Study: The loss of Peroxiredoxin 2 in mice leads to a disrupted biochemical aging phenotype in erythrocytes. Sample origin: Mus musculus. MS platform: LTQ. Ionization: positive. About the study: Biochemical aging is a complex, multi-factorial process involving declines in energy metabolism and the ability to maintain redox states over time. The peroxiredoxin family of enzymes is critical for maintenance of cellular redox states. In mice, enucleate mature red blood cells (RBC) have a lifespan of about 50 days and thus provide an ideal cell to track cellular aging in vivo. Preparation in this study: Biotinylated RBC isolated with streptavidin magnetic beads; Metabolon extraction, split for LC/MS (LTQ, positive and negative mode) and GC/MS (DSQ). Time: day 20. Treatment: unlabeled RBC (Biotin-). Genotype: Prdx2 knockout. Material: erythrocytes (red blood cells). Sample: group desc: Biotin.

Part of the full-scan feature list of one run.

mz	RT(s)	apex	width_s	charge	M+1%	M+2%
164.1	373	7.3e4	10	-	-	-
411.2	373	1.2e5	18	-	-	-
748.4	373	8.2e4	5	-	-	-
441.3	374	9.8e4	5	-	-	-
477.9	374	7.1e4	5	-	-	-
860.0	374	6.9e4	3	-	-	-
434.9	375	4.5e5	2	-	-	-
854.7	375	3.8e5	3	1	24	-
829.0	375	1.3e5	8	-	-	-
436.7	375	1.1e5	4	1	21	-
806.4	375	1.0e5	4	1	40	-
307.0	375	7.8e4	14	-	-	-
419.0	375	1.9e6	4	1	27	6
155.0	375	9.8e4	12	-	-	-
858.9	375	7.0e4	4	-	-	-
852.9	376	5.0e5	4	1	80	-
764.3	376	2.5e5	3	1	41	13
433.4	376	9.1e4	5	-	-	-
101.2	376	9.1e4	18	-	-	-
198.8	376	3.3e5	18	-	-	-
180.2	376	2.6e5	10	-	-	-
200.2	376	1.1e5	11	-	-	-
186.9	376	1.1e5	13	-	-	-
435.6	376	5.0e5	4	-	-	-
164.9	376	4.5e5	5	1	21	-
829.5	376	1.5e5	8	1	57	-
433.9	376	1.1e5	3	-	-	-
825.7	376	7.7e4	2	1	73	-
196.8	377	2.2e5	15	-	-	-
167.0	378	1.4e5	18	-	-	-
401.4	378	7.4e4	26	-	-	-
174.2	378	8.5e4	18	-	-	-
246.0	379	1.9e5	2	-	-	-
229.1	379	7.0e4	5	-	-	-
172.1	380	8.6e4	5	-	-	-
204.1	380	1.2e5	6	-	-	-
410.7	380	7.9e4	6	-	-	-
102.2	380	3.7e5	24	1	12	-
202.0	380	8.7e4	16	-	-	-
203.0	380	8.3e4	12	-	-	-
